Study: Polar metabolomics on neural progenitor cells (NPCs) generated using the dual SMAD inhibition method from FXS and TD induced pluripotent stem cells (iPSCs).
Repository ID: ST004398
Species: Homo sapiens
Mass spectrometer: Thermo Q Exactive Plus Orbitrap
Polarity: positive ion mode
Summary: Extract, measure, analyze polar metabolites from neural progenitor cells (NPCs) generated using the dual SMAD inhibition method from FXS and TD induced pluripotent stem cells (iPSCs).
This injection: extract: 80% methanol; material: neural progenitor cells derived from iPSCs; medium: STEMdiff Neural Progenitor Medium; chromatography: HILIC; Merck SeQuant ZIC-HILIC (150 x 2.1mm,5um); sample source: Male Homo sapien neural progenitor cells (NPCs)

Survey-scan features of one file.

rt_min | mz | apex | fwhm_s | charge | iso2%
8.69 | 185.070 | 5.7e6 | 15 | - | -
8.69 | 125.000 | 5.4e6 | 7 | - | -
8.69 | 378.123 | 9.2e5 | 18 | - | -
8.69 | 166.026 | 7.0e5 | 14 | - | -
8.71 | 184.073 | 1.6e9 | 15 | 1 | 1
8.71 | 367.139 | 1.9e8 | 15 | 1 | 2
8.71 | 104.107 | 2.4e6 | 14 | - | -
8.74 | 86.097 | 4.2e6 | 11 | - | -
8.74 | 733.270 | 1.3e6 | 8 | - | -
8.76 | 184.048 | 3.2e6 | 13 | - | -
8.76 | 184.087 | 2.6e6 | 11 | - | -
8.76 | 98.984 | 2.2e6 | 15 | - | -
8.76 | 182.867 | 1.7e6 | 10 | - | -
8.76 | 184.153 | 1.6e6 | 13 | - | -
8.76 | 367.163 | 1.3e6 | 14 | - | -
8.76 | 582.210 | 9.7e5 | 15 | - | -
8.78 | 184.082 | 1.1e7 | 15 | - | -
8.78 | 550.205 | 8.5e6 | 11 | 1 | 3
8.78 | 134.045 | 5.8e6 | 7 | - | -
8.78 | 184.084 | 4.4e6 | 17 | - | -
8.78 | 184.097 | 2.6e6 | 11 | - | -
8.78 | 88.040 | 1.1e6 | 23 | - | -
8.78 | 185.296 | 9.7e5 | 10 | - | -
8.78 | 100.112 | 9.4e5 | 129 | - | -
8.78 | 159.076 | 7.8e5 | 14 | - | -
8.78 | 140.011 | 6.7e5 | 13 | - | -
8.81 | 427.106 | 5.3e6 | 21 | 1 | -
8.81 | 572.186 | 1.1e6 | 13 | - | -
8.81 | 176.103 | 8.4e5 | 14 | - | -
8.85 | 389.121 | 2.8e6 | 20 | 1 | -
8.88 | 206.055 | 7.2e6 | 25 | - | -
8.90 | 86.097 | 4.1e6 | 7 | - | -
8.90 | 123.040 | 1.1e6 | 21 | 1 | 19
8.92 | 74.097 | 5.0e6 | 8 | - | -
8.92 | 88.076 | 2.5e6 | 8 | - | -
8.97 | 428.036 | 1.4e6 | 13 | 1 | -
8.99 | 74.097 | 4.2e6 | 6 | - | -
9.04 | 395.109 | 2.6e6 | 10 | 1 | -
9.04 | 489.114 | 2.0e6 | 10 | 1 | 5
9.04 | 84.045 | 1.7e6 | 20 | - | -
9.04 | 216.014 | 7.7e5 | 13 | - | -
9.04 | 234.025 | 7.4e5 | 13 | - | -
9.07 | 212.043 | 3.0e7 | 11 | 1 | 1
9.07 | 130.050 | 5.1e6 | 23 | - | -
9.07 | 423.078 | 2.7e6 | 9 | 1 | -
9.07 | 192.032 | 2.7e6 | 17 | - | -
9.07 | 290.020 | 6.9e5 | 13 | - | -
9.09 | 138.055 | 1.8e6 | 11 | 1 | -
9.09 | 245.113 | 9.9e5 | 13 | - | -
9.09 | 405.009 | 7.7e5 | 13 | - | -
9.11 | 608.088 | 3.8e6 | 11 | 1 | 6
9.11 | 86.097 | 1.5e6 | 26 | - | -
9.14 | 204.086 | 4.0e6 | 11 | 1 | -
9.14 | 115.123 | 9.9e5 | 76 | - | -
9.14 | 146.027 | 9.1e5 | 13 | - | -
9.14 | 114.066 | 7.9e5 | 24 | - | -
9.16 | 630.071 | 7.5e5 | 11 | 1 | -
9.18 | 123.040 | 1.3e6 | 17 | 1 | -
9.21 | 104.107 | 2.2e7 | 11 | - | -
9.25 | 72.081 | 1.7e6 | 38 | - | -
9.28 | 156.077 | 6.7e6 | 14 | 1 | -
9.28 | 164.008 | 2.0e6 | 18 | - | -
9.28 | 110.071 | 1.4e6 | 28 | 1 | -
9.30 | 104.107 | 2.4e7 | 14 | 1 | -
9.30 | 305.027 | 1.5e6 | 11 | - | -
9.30 | 105.111 | 1.3e6 | 16 | - | -
9.30 | 231.097 | 1.3e6 | 14 | 1 | -
9.30 | 325.092 | 9.3e5 | 9 | 1 | -
9.30 | 343.012 | 6.7e5 | 9 | - | -
9.33 | 424.064 | 3.4e6 | 11 | 1 | -
9.35 | 565.083 | 1.0e6 | 8 | 1 | -
9.37 | 142.026 | 4.5e7 | 14 | 1 | 1
9.37 | 283.045 | 1.6e7 | 11 | 1 | 2
9.40 | 130.050 | 3.8e6 | 30 | - | -
9.40 | 136.062 | 9.0e5 | 6 | - | -
9.40 | 589.028 | 7.1e5 | 10 | 1 | -
9.42 | 545.986 | 8.3e5 | 10 | 1 | -
9.47 | 502.944 | 1.5e6 | 9 | 1 | -
9.47 | 204.087 | 8.0e5 | 16 | - | -
9.49 | 459.902 | 2.6e6 | 11 | 1 | 2
9.49 | 98.985 | 2.0e6 | 9 | - | -
9.54 | 268.102 | 7.5e5 | 18 | - | -
9.56 | 416.860 | 2.7e6 | 13 | 1 | 2
9.56 | 336.894 | 1.2e6 | 20 | 1 | -
9.56 | 438.842 | 7.1e5 | 17 | - | -
9.59 | 335.073 | 6.8e5 | 10 | 1 | -
9.61 | 74.097 | 5.0e6 | 38 | - | -
9.63 | 74.061 | 7.2e5 | 56 | - | -
9.66 | 88.022 | 1.1e6 | 18 | - | -
9.68 | 223.074 | 1.9e7 | 14 | 1 | 5
9.68 | 319.072 | 8.0e5 | 10 | 1 | -
9.70 | 245.056 | 8.4e5 | 13 | 1 | -
9.73 | 104.107 | 1.5e7 | 10 | - | -
9.73 | 131.118 | 5.8e6 | 21 | 1 | -
9.73 | 114.092 | 2.4e6 | 26 | 1 | -
9.75 | 447.067 | 1.4e6 | 11 | 1 | -
9.75 | 324.059 | 1.1e6 | 11 | 1 | -
9.78 | 310.113 | 7.9e5 | 11 | 1 | -
9.80 | 87.045 | 1.4e6 | 83 | - | -
9.82 | 104.107 | 1.5e7 | 14 | 1 | -
9.82 | 100.112 | 8.4e5 | 40 | - | -
9.87 | 74.097 | 5.0e6 | 23 | - | -
9.92 | 627.949 | 7.0e5 | 16 | 1 | 18
9.94 | 508.003 | 1.3e7 | 13 | 1 | 3
9.94 | 212.095 | 1.2e7 | 88 | - | -
9.94 | 529.970 | 2.2e6 | 13 | 1 | 16
9.94 | 570.998 | 1.1e6 | 13 | 1 | 16
9.97 | 405.009 | 2.3e6 | 13 | 1 | 3
9.97 | 136.062 | 1.5e6 | 24 | 1 | -
9.97 | 72.081 | 1.4e6 | 23 | - | -
9.97 | 422.035 | 1.3e6 | 13 | 1 | -
9.97 | 584.088 | 8.1e5 | 13 | 1 | -
9.97 | 122.071 | 7.8e5 | 80 | 1 | -
10.01 | 265.111 | 1.9e6 | 33 | 1 | 6
10.04 | 291.130 | 5.2e6 | 11 | 1 | 1
10.08 | 74.097 | 5.1e6 | 21 | - | -
10.13 | 100.112 | 1.1e6 | 26 | - | -
10.18 | 283.019 | 7.1e5 | 11 | - | -
10.23 | 427.095 | 1.5e6 | 11 | 1 | 8
10.27 | 305.098 | 4.6e7 | 11 | 1 | 2
10.27 | 350.155 | 3.2e7 | 11 | 1 | 2
10.27 | 148.060 | 1.5e7 | 11 | 1 | 1
10.27 | 631.170 | 3.5e6 | 9 | 1 | 6
10.27 | 84.045 | 1.9e6 | 14 | 1 | -
10.27 | 343.053 | 1.5e6 | 13 | 1 | 8
10.30 | 327.079 | 9.4e6 | 11 | 1 | 2
10.30 | 287.087 | 1.6e6 | 10 | 1 | -
10.35 | 100.112 | 1.0e6 | 139 | - | -
10.39 | 104.107 | 1.8e6 | 13 | - | -
10.49 | 74.097 | 4.8e6 | 9 | - | -
10.49 | 242.642 | 8.6e5 | 14 | 2 | -
10.49 | 142.948 | 7.1e5 | 24 | - | -
10.61 | 238.038 | 7.9e5 | 10 | 1 | -
10.68 | 203.150 | 1.7e6 | 19 | 1 | -
10.78 | 613.159 | 2.1e7 | 11 | 1 | 10
10.78 | 635.141 | 2.4e6 | 11 | 1 | 9
10.80 | 307.083 | 2.7e6 | 11 | 2 | -
10.80 | 669.078 | 7.1e5 | 11 | 1 | 42
10.82 | 72.081 | 1.5e6 | 59 | - | -
10.85 | 263.087 | 7.5e5 | 13 | 1 | -
10.87 | 249.071 | 2.2e6 | 10 | 1 | -
10.97 | 484.975 | 1.8e6 | 11 | 1 | 4
10.97 | 502.002 | 1.0e6 | 11 | 1 | -
11.06 | 88.076 | 3.0e6 | 166 | - | -
11.13 | 322.992 | 2.3e6 | 16 | 1 | 2
11.13 | 362.985 | 1.1e6 | 19 | 1 | -
11.13 | 341.003 | 9.8e5 | 16 | 1 | -
11.40 | 306.093 | 1.2e6 | 12 | 1 | -
11.42 | 189.160 | 1.8e6 | 17 | 1 | -
11.52 | 142.948 | 7.0e5 | 81 | - | -
11.57 | 116.071 | 5.3e6 | 23 | 1 | -
11.57 | 133.097 | 5.1e6 | 20 | 1 | -
11.57 | 115.087 | 1.2e6 | 22 | 1 | -
11.90 | 88.076 | 3.2e6 | 35 | - | -
11.92 | 74.097 | 6.0e6 | 9 | - | -
12.12 | 72.081 | 1.7e6 | 35 | - | -
12.26 | 137.071 | 2.2e6 | 10 | 1 | -
12.33 | 137.071 | 2.1e6 | 14 | 1 | -
12.36 | 131.086 | 1.5e6 | 595 | - | -
12.38 | 251.160 | 1.9e6 | 22 | 1 | -
12.52 | 130.159 | 3.2e6 | 209 | - | -
12.52 | 86.097 | 8.1e5 | 26 | - | -
12.55 | 246.181 | 1.5e6 | 19 | 1 | -
12.55 | 111.092 | 1.2e6 | 227 | - | -
12.57 | 147.113 | 2.0e7 | 20 | 1 | -
12.57 | 87.045 | 1.4e6 | 131 | - | -
12.59 | 322.076 | 2.7e7 | 11 | 1 | 2
12.59 | 367.134 | 1.4e7 | 10 | 1 | 3
12.59 | 84.081 | 3.7e6 | 20 | 1 | -
12.59 | 665.128 | 2.4e6 | 10 | 1 | 5
12.59 | 304.066 | 2.4e6 | 13 | 1 | 3
12.59 | 276.071 | 7.1e5 | 11 | 1 | -
12.62 | 344.058 | 1.1e7 | 13 | 1 | 2
12.62 | 74.097 | 6.5e6 | 20 | - | -
12.62 | 88.076 | 3.3e6 | 79 | - | -
12.62 | 360.032 | 1.7e6 | 13 | 1 | 8
12.62 | 468.182 | 1.3e6 | 10 | 1 | 4
12.62 | 191.102 | 7.4e5 | 19 | 1 | -
12.64 | 130.086 | 1.1e7 | 20 | 1 | -
12.67 | 111.092 | 1.1e6 | 27 | - | -
12.79 | 72.081 | 1.8e6 | 44 | - | -
12.93 | 131.086 | 1.4e6 | 24 | - | -
13.07 | 74.097 | 6.6e6 | 26 | - | -
13.07 | 176.116 | 1.5e6 | 29 | - | -
13.07 | 111.092 | 9.0e5 | 17 | - | -
13.10 | 175.119 | 1.0e8 | 30 | 1 | -
13.10 | 197.101 | 1.8e6 | 23 | 1 | -
13.12 | 219.109 | 1.3e6 | 20 | - | -
13.12 | 158.092 | 7.5e5 | 30 | - | -
13.12 | 130.098 | 6.8e5 | 17 | 1 | -
13.19 | 74.097 | 6.9e6 | 16 | - | -
13.19 | 72.081 | 1.6e6 | 13 | - | -
13.31 | 130.159 | 3.6e6 | 50 | - | -
13.31 | 100.112 | 8.7e5 | 24 | - | -
13.52 | 74.097 | 6.2e6 | 19 | - | -
14.15 | 74.097 | 6.5e6 | 24 | - | -
14.34 | 74.097 | 7.1e6 | 9 | - | -
14.34 | 88.076 | 3.5e6 | 104 | - | -
14.87 | 74.097 | 6.6e6 | 16 | - | -
14.99 | 74.097 | 7.5e6 | 25 | - | -
15.20 | 131.086 | 1.6e6 | 150 | - | -
15.32 | 147.076 | 6.9e5 | 6 | - | -
16.00 | 74.097 | 7.1e6 | 16 | - | -
16.17 | 74.097 | 7.8e6 | 29 | - | -
